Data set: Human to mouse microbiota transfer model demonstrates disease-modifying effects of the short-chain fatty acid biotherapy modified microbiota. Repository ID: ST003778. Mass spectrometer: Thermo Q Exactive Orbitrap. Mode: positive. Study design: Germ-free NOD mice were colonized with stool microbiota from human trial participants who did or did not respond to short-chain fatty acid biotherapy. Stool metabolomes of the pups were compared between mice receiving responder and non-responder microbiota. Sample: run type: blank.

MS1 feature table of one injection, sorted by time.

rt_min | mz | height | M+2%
14.90 | 398.2296 | 1.2e5 | -
14.90 | 216.1239 | 1.1e5 | -
14.90 | 272.0965 | 1.0e5 | -
14.90 | 390.2247 | 8.9e4 | -
14.91 | 195.1612 | 1.9e5 | -
14.91 | 212.1232 | 1.6e5 | -
14.91 | 268.1910 | 1.3e5 | -
14.91 | 319.1627 | 1.2e5 | -
14.91 | 220.9203 | 9.3e4 | -
14.93 | 154.0827 | 2.4e5 | -
14.93 | 416.2394 | 9.1e4 | -
14.93 | 160.1813 | 8.9e4 | -
14.96 | 340.1810 | 1.4e5 | -
14.96 | 302.5660 | 1.1e5 | -
14.96 | 148.0398 | 1.1e5 | -
14.96 | 154.0634 | 1.1e5 | -
14.96 | 203.1072 | 1.1e5 | -
14.96 | 368.8449 | 9.4e4 | -
14.96 | 682.5212 | 9.3e4 | -
14.96 | 355.1884 | 8.9e4 | -
14.96 | 230.1762 | 8.8e4 | -
14.98 | 375.1563 | 1.3e5 | -
14.98 | 340.1932 | 1.2e5 | -
14.98 | 197.1293 | 1.2e5 | -
14.98 | 128.9589 | 1.1e5 | -
14.98 | 221.1179 | 1.0e5 | -
14.98 | 105.0742 | 1.0e5 | -
14.98 | 227.1393 | 9.7e4 | -
14.98 | 341.2191 | 8.9e4 | -
14.99 | 340.3162 | 1.5e5 | -
14.99 | 370.2345 | 9.6e4 | -
15.01 | 134.0573 | 2.4e5 | -
15.01 | 181.0907 | 1.4e5 | -
15.01 | 168.1137 | 1.1e5 | -
15.01 | 153.1034 | 1.0e5 | -
15.01 | 373.2089 | 1.0e5 | -
15.01 | 542.8575 | 9.3e4 | -
15.01 | 246.0986 | 8.9e4 | -
15.03 | 177.0909 | 1.9e5 | -
15.03 | 392.2879 | 1.2e5 | -
15.03 | 151.0775 | 1.2e5 | -
15.03 | 256.1660 | 1.1e5 | -
15.03 | 86.0966 | 1.0e5 | -
15.03 | 414.8499 | 9.1e4 | -
15.03 | 137.0601 | 8.8e4 | -
15.03 | 114.1029 | 8.8e4 | -
15.04 | 156.0920 | 2.7e5 | -
15.04 | 146.0928 | 2.7e5 | -
15.04 | 140.0217 | 1.3e5 | -
15.04 | 171.1208 | 1.0e5 | -
15.04 | 242.9111 | 1.0e5 | -
15.06 | 107.0787 | 2.5e5 | -
15.06 | 130.0503 | 2.4e5 | -
15.06 | 147.0769 | 1.2e5 | -
15.06 | 138.0683 | 1.1e5 | -
15.06 | 122.5475 | 1.1e5 | -
15.06 | 174.1131 | 1.1e5 | -
15.06 | 307.2135 | 1.0e5 | -
15.06 | 194.1040 | 9.4e4 | -
15.07 | 135.0669 | 2.9e5 | -
15.07 | 310.0758 | 2.7e5 | -
15.07 | 212.0684 | 1.9e5 | -
15.07 | 149.0711 | 1.5e5 | -
15.07 | 120.1022 | 1.2e5 | -
15.07 | 265.2396 | 1.1e5 | -
15.07 | 256.0823 | 1.1e5 | -
15.07 | 280.1649 | 9.2e4 | -
15.07 | 401.2480 | 8.6e4 | -
15.07 | 308.1347 | 8.6e4 | -
15.09 | 331.7560 | 2.7e5 | -
15.09 | 256.1389 | 2.7e5 | -
15.09 | 154.0688 | 1.7e5 | -
15.09 | 255.1140 | 1.0e5 | -
15.09 | 154.1370 | 9.4e4 | -
15.11 | 340.3033 | 2.9e5 | -
15.11 | 290.8850 | 2.3e5 | -
15.11 | 413.7913 | 1.8e5 | -
15.11 | 155.0937 | 1.3e5 | -
15.11 | 282.1580 | 1.1e5 | -
15.11 | 128.9493 | 1.0e5 | -
15.12 | 345.1455 | 3.3e5 | -
15.12 | 253.0825 | 1.5e5 | -
15.12 | 398.3253 | 1.3e5 | -
15.12 | 228.1235 | 1.3e5 | -
15.12 | 262.1440 | 1.2e5 | -
15.12 | 152.0871 | 1.0e5 | -
15.12 | 313.1762 | 1.0e5 | -
15.14 | 222.1971 | 1.8e5 | -
15.14 | 340.3272 | 1.7e5 | -
15.14 | 114.0664 | 9.9e4 | -
15.14 | 157.0976 | 9.7e4 | -
15.15 | 225.0604 | 1.9e5 | -
15.15 | 100.1121 | 1.5e5 | -
15.15 | 456.8047 | 1.5e5 | -
15.15 | 265.1775 | 1.5e5 | -
15.15 | 396.8729 | 1.4e5 | -
15.15 | 304.1763 | 1.1e5 | -
15.15 | 356.8570 | 1.1e5 | -
15.15 | 146.0758 | 8.9e4 | -
15.17 | 284.8671 | 4.0e5 | -
15.17 | 390.8311 | 1.5e5 | -
15.19 | 111.0556 | 9.7e4 | -
15.22 | 205.0018 | 1.4e5 | -
15.22 | 542.8595 | 1.3e5 | -
15.22 | 137.0600 | 1.1e5 | -
15.22 | 220.9757 | 1.1e5 | -
15.22 | 139.0238 | 8.6e4 | -
15.23 | 340.8312 | 1.6e5 | -
15.23 | 472.3786 | 1.4e5 | -
15.23 | 150.0272 | 1.4e5 | -
15.23 | 92.0466 | 1.1e5 | -
15.23 | 226.1192 | 9.4e4 | -
15.23 | 228.2069 | 9.1e4 | -
15.25 | 183.0198 | 2.4e5 | -
15.25 | 198.9938 | 1.5e5 | -
15.25 | 334.8740 | 1.3e5 | -
15.25 | 113.0712 | 9.6e4 | -
15.27 | 212.0618 | 2.1e5 | -
15.27 | 201.1327 | 1.3e5 | -
15.27 | 260.9681 | 1.2e5 | -
15.28 | 340.3160 | 1.4e5 | -
15.30 | 131.1628 | 2.3e5 | -
15.30 | 215.1760 | 1.0e5 | -
15.30 | 218.1033 | 8.7e4 | -
15.30 | 255.1480 | 8.5e4 | -
15.31 | 121.0450 | 1.7e5 | -
15.31 | 142.1230 | 9.6e4 | -
15.35 | 340.2172 | 3.1e5 | -
15.35 | 312.8927 | 1.6e5 | -
15.35 | 183.0658 | 1.2e5 | -
15.35 | 398.3255 | 1.2e5 | -
15.35 | 240.1445 | 1.0e5 | -
15.36 | 268.1172 | 3.1e5 | -
15.36 | 324.2288 | 2.8e5 | -
15.36 | 453.2781 | 1.5e5 | -
15.36 | 472.7772 | 1.3e5 | -
15.36 | 123.0848 | 1.2e5 | -
15.36 | 124.1005 | 1.2e5 | -
15.36 | 138.0655 | 1.0e5 | -
15.36 | 102.0340 | 8.8e4 | -
15.38 | 129.0550 | 1.0e5 | -
15.38 | 210.1130 | 9.2e4 | -
15.39 | 177.0248 | 4.5e5 | -
15.39 | 161.0507 | 3.9e5 | -
15.39 | 158.0926 | 2.6e5 | -
15.39 | 306.8590 | 1.7e5 | -
15.39 | 558.8315 | 1.2e5 | -
15.39 | 198.0769 | 1.1e5 | -
15.39 | 366.8146 | 9.8e4 | -
15.39 | 157.1089 | 8.8e4 | -
15.41 | 336.2290 | 1.5e5 | -
15.43 | 340.3036 | 3.2e5 | -
15.43 | 214.1265 | 1.6e5 | -
15.43 | 117.0662 | 1.6e5 | -
15.43 | 340.2046 | 1.5e5 | -
15.43 | 702.4965 | 1.3e5 | -
15.43 | 129.1026 | 1.1e5 | -
15.43 | 172.1703 | 8.8e4 | -
15.44 | 324.8590 | 2.3e5 | -
15.44 | 145.9860 | 1.3e5 | -
15.44 | 142.0508 | 1.0e5 | -
15.44 | 92.0596 | 1.0e5 | -
15.44 | 165.0683 | 1.0e5 | -
15.44 | 378.1767 | 1.0e5 | -
15.44 | 372.8301 | 1.0e5 | -
15.44 | 185.1291 | 9.5e4 | -
15.46 | 239.1500 | 1.2e5 | -
15.46 | 199.0070 | 1.1e5 | -
15.46 | 258.8853 | 9.7e4 | -
15.46 | 109.0813 | 8.9e4 | -
15.47 | 188.1037 | 1.8e5 | -
15.49 | 340.1907 | 1.8e5 | -
15.49 | 406.8055 | 1.6e5 | -
15.49 | 172.1197 | 1.1e5 | -
15.49 | 277.7314 | 9.6e4 | -
15.49 | 360.1831 | 9.2e4 | -
15.51 | 488.7524 | 1.5e5 | -
15.51 | 350.8483 | 1.4e5 | -
15.51 | 165.1028 | 8.8e4 | -
15.52 | 328.8667 | 1.6e5 | -
15.52 | 342.2662 | 1.2e5 | -
15.52 | 262.1441 | 9.8e4 | -
15.54 | 212.0790 | 2.1e5 | -
15.54 | 238.1087 | 1.2e5 | -
15.54 | 308.2188 | 8.8e4 | -
15.55 | 300.8409 | 3.3e5 | -
15.55 | 212.0680 | 1.4e5 | -
15.55 | 265.2396 | 1.0e5 | -
15.55 | 275.2087 | 1.0e5 | -
15.55 | 189.1320 | 9.5e4 | -
15.55 | 142.1230 | 9.5e4 | -
15.57 | 340.8047 | 1.4e5 | -
15.57 | 574.8058 | 1.3e5 | -
15.57 | 122.5475 | 1.0e5 | -
15.57 | 166.1080 | 9.8e4 | -
15.57 | 346.1483 | 9.6e4 | -
15.59 | 113.0712 | 9.5e4 | -
15.62 | 266.8662 | 4.3e5 | -
15.62 | 146.9260 | 2.3e5 | -
15.62 | 322.8330 | 1.8e5 | -
